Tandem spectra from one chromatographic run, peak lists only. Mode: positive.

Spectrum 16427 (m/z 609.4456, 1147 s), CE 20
40.963 15.93
57.069 19.47
83.048 20.35
341.205 4.87
341.231 16.81
350.259 11.06
565.526 9.29
607.372 17.26
607.516 9.29
609.441 100.00

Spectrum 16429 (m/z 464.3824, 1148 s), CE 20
40.960 1.74
46.065 1.61
113.049 1.34
158.897 1.34
174.164 1.14
197.004 0.74
239.136 0.87
337.156 1.44
403.093 1.37
464.383 100.00

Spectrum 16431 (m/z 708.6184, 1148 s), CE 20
46.064 100.00
46.071 17.14
192.071 14.69
219.204 15.04
295.222 21.33
369.346 18.18
370.350 12.94
424.357 13.28
706.565 20.28
708.620 19.93

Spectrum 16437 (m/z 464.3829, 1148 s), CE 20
57.070 1.56
247.087 0.60
285.077 1.14
292.198 0.96
293.168 0.54
295.260 0.93
323.173 0.96
447.296 0.99
450.430 1.53
464.383 100.00

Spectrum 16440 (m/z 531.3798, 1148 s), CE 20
46.065 13.77
77.967 2.34
97.003 2.34
136.930 2.34
219.052 8.57
247.206 8.05
424.393 9.87
487.355 6.49
513.376 8.31
531.380 100.00

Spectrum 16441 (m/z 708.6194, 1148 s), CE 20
46.065 100.00
121.099 27.08
243.205 15.83
257.220 16.25
295.225 46.24
300.265 20.84
341.206 16.66
369.345 40.41
370.350 35.01
708.621 54.59

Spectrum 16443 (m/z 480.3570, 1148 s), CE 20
46.064 100.00
46.074 54.35
133.084 48.54
171.116 38.84
213.111 50.49
235.031 29.13
235.126 63.09
283.116 34.96
343.126 34.96
396.303 31.08

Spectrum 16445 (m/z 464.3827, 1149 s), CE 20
45.033 2.19
46.064 1.80
59.071 1.14
264.810 0.90
279.187 0.75
291.116 0.64
310.247 0.75
464.382 100.00

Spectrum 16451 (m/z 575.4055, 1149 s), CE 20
136.044 11.08
186.055 10.10
197.185 6.19
233.148 15.64
359.200 5.21
390.259 13.68
403.188 9.45
464.382 34.20
573.391 4.56
575.404 100.00

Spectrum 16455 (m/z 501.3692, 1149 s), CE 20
59.059 12.85
59.072 11.57
196.025 1.93
196.944 1.93
229.198 1.93
237.103 7.71
377.187 9.21
417.226 7.07
442.391 5.35
501.367 100.00

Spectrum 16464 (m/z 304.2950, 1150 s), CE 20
43.030 56.79
58.064 97.51
59.068 76.56
91.054 49.39
199.957 11.11
200.774 11.11
212.234 100.00
213.239 37.04
304.294 97.51

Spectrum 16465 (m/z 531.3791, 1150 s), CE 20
159.065 12.68
239.140 21.45
275.122 10.57
305.899 12.38
356.192 10.57
464.207 7.86
464.383 12.38
514.394 12.38
529.553 5.44
531.380 100.00

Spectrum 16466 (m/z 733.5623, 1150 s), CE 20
184.071 11.46
195.098 4.66
333.202 4.46
346.197 4.27
365.225 48.93
366.224 9.32
369.347 5.63
619.456 5.24
731.572 16.70
733.562 100.00

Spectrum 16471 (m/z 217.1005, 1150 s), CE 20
61.989 16.98
74.988 16.98
87.055 16.98
124.067 16.98
175.873 16.98
182.177 16.98
184.867 16.98
194.058 16.98
200.242 16.98
217.102 100.00

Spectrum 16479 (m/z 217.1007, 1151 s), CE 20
64.091 100.00
76.080 100.00
146.998 100.00
168.135 100.00

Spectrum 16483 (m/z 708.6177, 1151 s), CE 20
46.065 100.00
47.068 25.81
137.131 16.53
147.114 26.22
217.193 25.81
229.186 22.99
295.228 45.56
366.158 23.39
369.344 83.89
708.624 21.78

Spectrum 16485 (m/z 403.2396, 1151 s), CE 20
59.073 21.94
247.768 5.81
247.782 5.81
252.875 5.81
259.150 11.61
291.152 24.51
316.299 32.91
358.311 28.39
401.217 10.97
403.241 100.00

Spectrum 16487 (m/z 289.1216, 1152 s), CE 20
44.051 23.33
92.007 4.28
199.131 4.28
221.788 4.28
289.122 100.00

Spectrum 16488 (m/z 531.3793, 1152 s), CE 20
46.064 10.89
60.042 11.11
95.084 10.25
187.067 13.04
217.059 9.83
228.029 7.05
464.383 8.97
494.762 8.12
515.318 11.32
531.377 100.00

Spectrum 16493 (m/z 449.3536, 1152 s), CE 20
46.065 12.37
133.087 9.36
149.016 15.72
150.027 15.05
150.942 3.01
190.170 17.72
195.118 15.72
337.228 11.37
376.247 13.05
449.353 100.00

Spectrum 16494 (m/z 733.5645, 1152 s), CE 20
184.072 9.98
209.117 12.77
287.151 12.38
331.176 9.58
333.199 10.58
365.226 56.10
367.208 7.98
731.556 12.38
731.574 9.38
733.562 100.00

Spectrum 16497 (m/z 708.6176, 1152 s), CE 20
46.064 100.00
295.223 40.21
296.225 12.08
336.219 7.69
338.219 8.13
341.201 10.99
369.349 28.56
664.446 8.57
706.562 12.52
706.631 9.01

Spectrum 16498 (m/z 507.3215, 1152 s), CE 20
46.072 24.33
49.943 3.42
166.018 3.42
211.130 10.27
214.239 3.42
214.959 3.42
220.757 10.27
254.280 12.55
422.220 15.97
507.324 100.00

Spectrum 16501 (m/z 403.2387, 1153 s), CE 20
115.132 1.29
141.037 1.29
173.165 1.43
245.169 5.30
283.259 5.16
322.137 3.87
324.154 5.87
360.322 4.15
360.969 3.44
403.240 100.00

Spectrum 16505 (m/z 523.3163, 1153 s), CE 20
46.064 38.79
268.299 7.47
270.307 16.72
271.315 8.18
285.181 9.97
298.343 8.18
394.168 8.90
403.275 10.68
463.299 3.56
523.317 100.00

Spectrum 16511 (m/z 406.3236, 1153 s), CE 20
172.112 10.96
179.141 12.29
181.084 16.28
197.144 12.62
207.203 9.64
357.850 12.95
360.318 100.00
360.340 12.29
361.337 20.94
406.325 94.68

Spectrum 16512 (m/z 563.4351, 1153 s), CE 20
69.069 12.22
107.082 8.15
159.113 7.94
161.130 8.96
163.145 12.02
195.098 16.70
301.121 7.13
395.293 7.54
561.381 7.94
563.433 100.00

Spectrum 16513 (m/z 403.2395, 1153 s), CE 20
52.983 2.44
57.068 13.01
87.038 2.44
89.894 2.44
90.037 2.44
181.085 12.46
299.279 13.01
380.928 2.98
401.186 6.51
403.238 100.00

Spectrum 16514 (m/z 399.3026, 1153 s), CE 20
46.065 48.32
47.068 7.98
240.102 3.67
303.302 6.70
320.119 5.58
339.338 7.65
399.301 100.00

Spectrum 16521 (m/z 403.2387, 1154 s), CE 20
54.969 2.13
145.963 2.13
178.060 2.13
203.782 2.13
212.139 7.11
283.262 11.38
295.931 2.13
332.176 2.13
360.315 4.27
403.239 100.00

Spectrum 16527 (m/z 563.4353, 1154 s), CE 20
43.032 6.04
55.053 37.57
81.981 6.04
123.077 6.04
195.094 30.20
233.223 21.47
283.276 20.80
309.278 26.86
561.398 24.16
563.437 100.00

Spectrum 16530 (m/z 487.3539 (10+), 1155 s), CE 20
46.065 39.01
57.071 10.43
75.023 11.34
107.066 9.07
266.285 10.21
424.394 58.94
425.394 34.23
442.401 48.29
443.405 26.76
487.354 100.00

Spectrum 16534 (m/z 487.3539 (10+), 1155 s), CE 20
46.065 90.82
97.099 12.84
158.136 12.67
176.145 11.98
424.391 62.50
425.393 18.58
442.404 47.92
443.400 21.01
487.353 100.00
489.330 16.15

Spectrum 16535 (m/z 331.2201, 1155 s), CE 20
80.069 20.46
91.052 81.84
131.848 20.46
137.831 20.46
158.095 72.71
183.947 20.46
184.019 20.46
240.266 100.00
241.268 56.84
331.220 54.54

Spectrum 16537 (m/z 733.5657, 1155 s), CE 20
184.070 20.07
185.080 8.55
195.099 9.67
333.200 12.83
363.213 7.06
365.184 7.81
365.225 35.69
719.000 6.32
731.512 8.73
733.562 100.00

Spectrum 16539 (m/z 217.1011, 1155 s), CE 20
44.012 88.67
94.103 16.98
158.082 100.00
193.800 16.98

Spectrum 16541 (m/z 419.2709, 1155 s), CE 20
59.988 4.30
67.014 1.62
71.084 3.98
125.865 0.73
167.956 0.73
172.116 4.30
260.137 4.79
293.139 1.87
334.161 2.76
419.271 100.00

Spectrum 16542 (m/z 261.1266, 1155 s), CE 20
42.995 9.78
54.041 9.78
71.101 9.78
135.115 28.27
253.300 9.78
261.128 100.00

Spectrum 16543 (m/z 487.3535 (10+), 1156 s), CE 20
41.039 11.76
43.053 11.16
45.035 11.55
46.065 100.00
315.173 16.53
424.391 95.41
425.396 14.15
442.401 71.09
487.352 83.64
489.332 13.15

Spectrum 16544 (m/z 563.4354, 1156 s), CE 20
60.044 10.39
64.970 2.53
161.132 13.21
195.097 10.68
282.272 5.34
309.278 9.27
326.301 10.11
345.293 16.30
561.388 20.51
563.433 100.00

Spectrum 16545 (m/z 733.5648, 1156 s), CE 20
46.064 9.96
195.095 8.13
333.199 5.89
365.186 8.74
365.226 49.80
366.231 18.70
534.340 6.71
621.448 3.86
731.547 4.27
733.564 100.00

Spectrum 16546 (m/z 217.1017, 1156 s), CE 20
44.184 45.00
58.248 45.00
72.826 45.00
82.849 45.00
119.143 45.00
144.281 45.00
146.039 45.00
203.471 45.00
217.101 100.00

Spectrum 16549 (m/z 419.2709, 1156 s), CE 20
46.064 1.60
219.100 1.22
333.157 1.37
419.271 100.00

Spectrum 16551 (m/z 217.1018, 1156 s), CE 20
57.071 100.00
62.928 84.91
125.895 16.98
200.193 79.25

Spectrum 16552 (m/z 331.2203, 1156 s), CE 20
55.052 81.84
58.065 87.01
60.041 27.27
91.052 29.86
97.884 11.69
126.840 11.69
205.129 42.85
245.177 11.69
258.864 11.69
331.220 100.00

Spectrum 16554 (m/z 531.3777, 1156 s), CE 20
85.099 17.80
131.170 2.91
236.881 2.91
243.040 2.91
259.115 19.09
368.380 2.91
396.124 2.91
420.223 11.33
464.386 15.21
531.380 100.00

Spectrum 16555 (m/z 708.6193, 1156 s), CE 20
46.064 100.00
47.068 27.81
189.083 19.02
265.959 20.07
317.203 17.60
368.869 16.91
369.347 55.62
663.552 18.31
706.567 28.88
708.622 18.66

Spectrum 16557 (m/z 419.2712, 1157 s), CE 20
57.069 2.59
90.862 0.60
150.976 0.60
173.077 0.80
191.014 3.06
214.962 1.66
344.957 2.19
360.309 0.73
377.294 3.32
419.270 100.00

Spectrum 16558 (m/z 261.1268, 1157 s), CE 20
67.013 4.41
88.120 4.41
124.062 4.41
170.114 4.41
261.126 100.00

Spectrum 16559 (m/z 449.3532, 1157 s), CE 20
97.040 1.80
175.986 1.80
244.958 1.80
250.191 1.80
255.157 1.80
286.964 1.80
347.074 1.80
398.235 1.80
406.220 5.99
449.355 100.00

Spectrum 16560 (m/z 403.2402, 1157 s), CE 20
65.916 5.36
79.990 5.36
129.987 34.52
142.120 11.90
283.259 7.14
338.109 5.95
357.231 14.88
360.319 44.04
360.347 24.40
403.239 100.00

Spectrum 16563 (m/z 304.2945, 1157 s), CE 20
43.054 89.11
45.018 34.64
63.023 34.64
105.850 35.64
116.998 8.91
212.234 100.00
231.082 31.69
285.709 8.91
304.292 75.24

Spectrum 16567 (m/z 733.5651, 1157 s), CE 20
95.084 13.44
184.071 14.28
195.095 11.21
362.238 11.21
365.226 52.64
366.227 10.64
367.228 10.93
475.329 10.93
731.544 11.21
733.559 100.00

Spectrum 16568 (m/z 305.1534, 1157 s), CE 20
41.038 10.97
57.687 2.35
58.064 15.41
59.780 2.35
91.053 19.32
145.399 10.44
189.135 10.44
212.232 16.71
213.941 2.61
305.153 100.00

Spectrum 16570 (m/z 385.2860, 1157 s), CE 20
62.936 7.38
105.067 46.73
165.812 7.38
172.059 7.38
275.077 7.38
320.366 7.38
321.313 65.58
339.340 33.62
340.848 7.38
385.287 100.00

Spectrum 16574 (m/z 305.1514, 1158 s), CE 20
44.060 20.46
57.069 28.17
58.064 15.00
65.011 35.01
65.039 17.27
91.055 28.17
212.232 21.81
213.236 25.00
216.087 18.64
305.152 100.00

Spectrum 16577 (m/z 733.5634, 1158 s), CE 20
72.079 21.35
195.117 12.46
362.195 16.72
365.223 93.60
366.228 27.05
367.242 28.47
705.006 12.82
716.753 14.23
731.556 29.54
733.563 100.00

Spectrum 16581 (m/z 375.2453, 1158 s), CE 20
54.904 0.52
65.956 0.52
70.064 2.64
131.124 0.52
153.844 0.52
170.923 0.52
203.847 0.52
281.081 0.52
332.187 2.41
375.246 100.00

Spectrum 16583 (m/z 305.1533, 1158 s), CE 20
42.307 3.46
58.063 32.69
65.875 3.46
71.935 3.46
73.201 3.46
91.051 13.46
212.236 68.07
214.201 4.61
284.011 12.30
305.153 100.00

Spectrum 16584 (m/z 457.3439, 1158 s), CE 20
59.071 12.11
112.007 1.56
121.062 8.83
168.070 1.56
228.138 7.79
316.182 5.71
325.306 3.81
338.209 4.67
441.315 6.92
457.345 100.00

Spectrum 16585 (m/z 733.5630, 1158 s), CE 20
107.082 8.10
123.125 9.11
133.082 12.76
161.126 13.96
184.098 8.50
349.198 10.73
365.225 41.70
376.021 7.49
731.541 7.69
733.561 100.00

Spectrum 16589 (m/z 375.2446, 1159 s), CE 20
85.099 1.42
164.068 1.42
249.146 1.61
260.161 0.61
355.286 0.99
362.824 2.60
370.238 0.92
375.245 100.00

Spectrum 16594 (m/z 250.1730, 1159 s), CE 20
44.050 100.00
55.009 20.46
119.862 20.46
157.971 20.46
169.050 20.46
177.059 20.46

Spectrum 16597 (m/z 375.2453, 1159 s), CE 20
45.033 2.57
260.876 1.12
357.202 1.20
375.246 100.00

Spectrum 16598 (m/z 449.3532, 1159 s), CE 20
45.032 5.16
80.947 6.77
113.019 9.36
145.019 1.45
152.110 1.45
155.075 1.45
159.109 1.45
270.242 7.42
273.102 7.90
449.355 100.00

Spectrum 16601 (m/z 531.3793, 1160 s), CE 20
46.068 9.01
185.110 9.44
209.112 7.94
357.143 7.73
455.331 6.65
464.375 7.29
465.381 4.72
487.364 9.44
529.754 8.15
531.379 100.00

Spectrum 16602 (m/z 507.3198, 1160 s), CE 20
179.101 16.20
182.151 24.65
195.058 28.88
199.093 25.34
263.196 11.97
369.289 27.47
393.258 19.71
401.149 23.24
505.399 16.91
507.319 100.00

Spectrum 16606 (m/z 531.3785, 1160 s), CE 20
64.968 3.36
112.153 3.36
128.018 3.36
284.267 10.08
403.228 12.68
445.092 8.58
455.121 7.09
465.383 13.06
529.352 8.58
531.380 100.00

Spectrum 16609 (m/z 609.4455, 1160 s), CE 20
73.092 9.89
161.801 9.89
179.098 9.89
187.115 9.89
340.352 46.14
341.211 63.72
465.393 39.55
607.479 45.04
607.531 38.45
609.447 100.00

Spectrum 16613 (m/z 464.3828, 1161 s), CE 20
46.064 0.91
118.072 1.01
249.140 0.69
303.209 0.53
321.221 1.17
323.176 0.85
377.192 0.85
464.382 100.00

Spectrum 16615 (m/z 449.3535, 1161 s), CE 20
55.002 1.48
70.076 1.48
107.928 1.48
143.076 1.48
149.021 4.75
226.924 1.48
253.896 1.64
298.060 1.48
337.230 8.36
449.354 100.00

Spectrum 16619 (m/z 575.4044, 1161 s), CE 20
47.071 9.49
129.001 2.85
136.047 10.13
149.130 17.41
370.344 11.40
464.385 34.18
464.433 3.16
466.393 14.25
499.481 6.96
575.403 100.00

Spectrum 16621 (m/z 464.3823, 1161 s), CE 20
155.067 1.07
156.089 0.62
243.069 1.05
289.876 0.56
307.215 0.54
350.227 0.76
397.148 0.82
435.726 0.89
464.382 100.00

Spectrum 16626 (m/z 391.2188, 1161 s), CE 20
40.960 100.00
44.990 9.19
60.893 9.19
100.888 9.19
150.125 74.51
155.110 9.19
186.016 9.19
265.099 33.67
373.317 44.90
391.219 22.45

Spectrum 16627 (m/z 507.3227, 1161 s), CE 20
85.980 4.21
216.096 22.90
225.185 4.21
247.237 28.52
311.083 15.42
389.151 4.67
421.223 6.54
466.406 6.08
505.416 11.68
507.323 100.00

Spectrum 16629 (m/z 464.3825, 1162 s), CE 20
127.033 0.94
167.033 1.09
243.068 0.98
253.195 0.83
299.231 0.79
318.851 0.81
356.961 1.05
405.326 0.94
436.415 0.85
464.383 100.00

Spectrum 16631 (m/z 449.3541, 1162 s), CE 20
62.929 1.30
72.081 6.93
133.082 7.07
181.114 4.18
214.172 1.30
250.208 5.05
284.218 1.30
350.232 3.03
409.038 1.44
449.355 100.00

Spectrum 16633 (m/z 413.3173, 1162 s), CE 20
57.069 18.23
59.990 7.85
116.051 11.40
142.936 44.56
145.944 8.10
149.094 8.61
171.003 12.40
189.014 13.42
271.157 9.37
413.320 100.00

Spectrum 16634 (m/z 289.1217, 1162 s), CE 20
45.725 22.49
61.321 22.49
61.975 22.49
66.719 22.49
69.140 22.49
74.686 22.49
129.065 25.00
199.042 25.00
243.116 57.48
289.122 100.00

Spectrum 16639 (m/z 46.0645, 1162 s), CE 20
41.267 100.00

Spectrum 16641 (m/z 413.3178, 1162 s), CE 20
45.033 29.00
116.049 16.56
142.935 60.94
227.126 10.06
268.019 8.28
270.953 7.40
271.160 9.17
286.037 5.03
353.185 7.69
413.318 100.00

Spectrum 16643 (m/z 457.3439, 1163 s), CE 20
43.048 2.17
74.095 13.53
105.067 7.97
213.198 2.17
241.209 8.45
250.287 2.17
275.014 2.17
327.693 2.17
372.161 2.17
457.344 100.00

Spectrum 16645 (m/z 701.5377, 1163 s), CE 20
161.130 4.94
177.162 4.94
333.198 78.03
334.204 10.75
335.214 68.02
335.241 5.35
336.218 11.04
370.349 5.81
685.548 4.60
701.538 100.00

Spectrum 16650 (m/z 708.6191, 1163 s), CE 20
46.065 100.00
121.098 11.01
135.113 9.63
147.115 8.48
295.224 11.24
296.227 14.67
335.216 8.26
369.346 28.66
706.565 22.94
708.617 20.87

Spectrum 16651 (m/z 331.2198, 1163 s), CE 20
43.053 100.00
61.071 13.05
91.050 46.39
107.933 13.05
111.021 13.05
155.110 13.05
162.993 56.54
202.955 13.05
208.792 13.05
224.026 57.96

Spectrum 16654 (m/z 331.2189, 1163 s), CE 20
60.913 9.28
85.027 29.91
92.887 9.28
188.878 9.28
218.908 9.28
259.078 20.62
268.300 9.28
274.884 9.28
293.880 9.28
331.221 100.00

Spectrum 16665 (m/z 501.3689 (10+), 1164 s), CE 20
43.020 25.32
46.064 24.04
59.059 94.43
121.062 21.89
167.101 14.59
203.103 14.16
359.211 16.74
501.366 100.00
503.332 11.16
503.377 14.59

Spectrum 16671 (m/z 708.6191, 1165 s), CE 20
46.065 100.00
147.118 10.48
165.125 9.56
209.153 11.39
295.219 8.89
351.245 9.56
369.345 10.93
370.346 10.25
706.560 17.09
708.618 23.01

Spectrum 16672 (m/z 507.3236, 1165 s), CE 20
45.940 2.42
72.957 2.42
83.009 15.86
156.071 10.22
165.100 2.42
283.172 7.53
421.215 6.99
469.328 4.30
505.316 9.95
507.322 100.00

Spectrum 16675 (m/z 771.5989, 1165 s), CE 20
95.093 20.65
184.071 25.90
334.203 20.65
335.217 17.38
485.277 13.11
600.499 20.65
701.540 16.72
703.548 20.00
769.580 21.31
771.601 100.00

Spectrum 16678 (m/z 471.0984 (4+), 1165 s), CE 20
46.064 71.63
57.070 40.09
151.541 20.28
155.067 19.37
306.272 27.93
469.322 24.78
469.419 25.68
471.096 100.00
473.338 27.47
474.098 21.62

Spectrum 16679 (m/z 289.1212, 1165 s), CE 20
133.877 20.46
166.915 20.46
187.053 100.00
219.882 20.46
255.235 20.46
281.031 20.46
289.121 90.92

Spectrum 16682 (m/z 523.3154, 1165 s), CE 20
113.847 6.62
190.918 6.62
220.978 6.62
233.026 6.62
327.194 32.35
329.204 10.30
437.493 25.73
463.300 23.54
521.329 33.81
523.316 100.00

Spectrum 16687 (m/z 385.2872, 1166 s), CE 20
57.070 47.14
115.896 7.32
116.075 7.32
128.830 7.32
138.004 7.32
239.929 7.32
251.283 7.32
311.033 26.83
338.334 34.16
385.286 100.00

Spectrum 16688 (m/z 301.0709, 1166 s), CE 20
42.042 100.00
46.064 64.42
74.068 15.26
88.940 15.26
150.051 15.26
157.942 15.26
172.005 15.26
183.014 15.26
225.152 15.26
264.851 15.26

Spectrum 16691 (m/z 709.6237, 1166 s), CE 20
46.064 100.00
134.099 30.08
205.194 23.89
277.212 30.08
279.114 21.24
295.224 41.60
369.344 95.12
370.343 37.16
516.824 28.32
663.455 23.45

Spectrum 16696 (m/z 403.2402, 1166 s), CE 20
41.909 3.41
57.068 14.77
176.871 3.41
205.175 10.23
206.768 7.95
249.110 3.41
312.320 11.36
317.867 3.41
403.241 100.00

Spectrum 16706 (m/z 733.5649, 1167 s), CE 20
59.049 7.17
109.100 8.20
184.070 12.09
316.191 7.17
351.216 10.25
365.223 71.92
419.305 9.01
609.718 9.01
663.483 5.94
733.567 100.00

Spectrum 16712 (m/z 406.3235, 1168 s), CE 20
213.799 10.73
221.172 17.16
360.322 100.00
361.323 36.06
406.324 45.92

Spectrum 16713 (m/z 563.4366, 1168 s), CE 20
117.068 14.45
149.132 16.56
164.921 18.68
195.097 26.20
281.290 14.76
369.292 14.45
452.198 12.35
548.533 12.05
554.856 18.07
563.434 100.00

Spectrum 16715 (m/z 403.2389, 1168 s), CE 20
43.928 1.73
57.069 7.68
65.957 1.73
161.078 7.48
165.092 7.87
283.259 6.91
284.266 5.37
307.316 4.80
358.302 10.56
403.238 100.00

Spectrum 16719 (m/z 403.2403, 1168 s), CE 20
41.038 20.73
42.921 2.52
43.060 13.72
59.031 2.52
147.933 2.52
176.048 2.52
183.048 2.52
343.126 11.49
362.909 18.48
403.240 100.00

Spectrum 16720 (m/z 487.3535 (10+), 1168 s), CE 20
43.052 14.99
46.065 38.77
136.076 13.71
176.144 20.56
424.389 80.08
425.393 25.05
442.402 51.42
443.400 23.34
487.352 100.00
915.168 22.06

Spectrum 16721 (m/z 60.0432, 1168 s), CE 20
45.269 100.00

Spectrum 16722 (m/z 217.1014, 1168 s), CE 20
45.903 11.25
149.025 57.52
161.825 11.25
185.040 11.25
192.865 11.25
217.101 100.00

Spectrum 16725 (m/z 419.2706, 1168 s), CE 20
43.017 2.53
53.002 4.76
83.007 1.49
116.050 2.07
142.052 1.84
225.929 2.41
232.093 2.01
333.162 2.53
360.253 2.01
419.270 100.00

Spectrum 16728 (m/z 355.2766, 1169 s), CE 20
42.040 3.06
51.040 3.06
58.064 4.76
122.895 3.06
149.023 12.24
253.250 13.27
355.274 100.00

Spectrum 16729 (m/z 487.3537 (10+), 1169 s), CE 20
41.040 9.67
46.065 100.00
60.045 12.45
158.132 8.92
375.243 12.27
424.391 70.46
425.393 22.49
427.240 8.36
442.401 33.64
487.353 62.26

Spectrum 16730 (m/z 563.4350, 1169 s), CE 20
52.958 1.85
77.934 1.85
195.051 12.32
227.122 2.67
381.294 6.98
401.143 7.80
426.319 10.27
519.429 6.57
561.389 7.39
563.436 100.00

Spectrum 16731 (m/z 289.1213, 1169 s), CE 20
62.015 6.48
71.058 9.35
129.069 28.05
199.828 6.48
205.039 6.48
206.954 6.48
217.001 6.48
222.190 6.48
267.944 6.48
289.124 100.00

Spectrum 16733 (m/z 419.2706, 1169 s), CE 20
59.989 2.51
112.048 0.91
243.964 1.73
347.244 2.21
380.242 1.77
419.271 100.00

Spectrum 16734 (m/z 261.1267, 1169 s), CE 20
59.892 2.74
122.088 2.74
128.164 2.74
146.172 2.74
149.051 2.74
158.068 2.74
180.900 2.74
193.772 2.74
197.900 2.74
261.126 100.00

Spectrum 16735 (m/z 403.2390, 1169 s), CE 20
49.950 1.84
57.070 9.42
90.976 9.42
121.960 1.84
131.953 1.84
184.959 1.84
283.261 13.53
358.303 8.61
378.999 12.50
403.239 100.00

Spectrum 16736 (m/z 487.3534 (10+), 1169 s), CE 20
43.056 17.26
46.065 100.00
158.134 52.29
159.137 16.75
424.391 98.24
425.393 36.04
426.398 19.29
442.400 68.51
487.354 72.31
489.352 22.58

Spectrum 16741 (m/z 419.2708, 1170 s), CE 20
41.938 0.72
59.990 3.60
144.932 3.12
190.185 0.72
208.002 2.40
230.188 1.04
281.310 0.72
373.323 1.92
393.407 0.80
419.271 100.00

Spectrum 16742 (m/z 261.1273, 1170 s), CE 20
69.997 2.74
98.012 2.74
110.030 2.74
179.047 2.74
261.127 100.00

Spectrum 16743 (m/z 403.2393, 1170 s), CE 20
135.958 1.53
179.805 1.53
193.149 1.53
234.916 1.53
240.057 7.15
243.953 1.53
271.221 4.94
283.262 5.96
360.320 5.62
403.240 100.00

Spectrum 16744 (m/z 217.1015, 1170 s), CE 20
62.929 36.45
63.943 9.38
87.929 9.38
143.825 9.38
168.998 9.38
178.190 9.38
192.171 9.38
217.100 100.00

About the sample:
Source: Homo sapiens
Mass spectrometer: Bruker TIMS tof MS
Extract: FASP filtrate
Material: urine
Run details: sample source: Urine; chromatography: Reversed phase; Bruker Intensity Solo 1.8 C18-2 (2.1 × 100 mm 1.8 μm 90 Å); factor: Metabolite peak Area
Study: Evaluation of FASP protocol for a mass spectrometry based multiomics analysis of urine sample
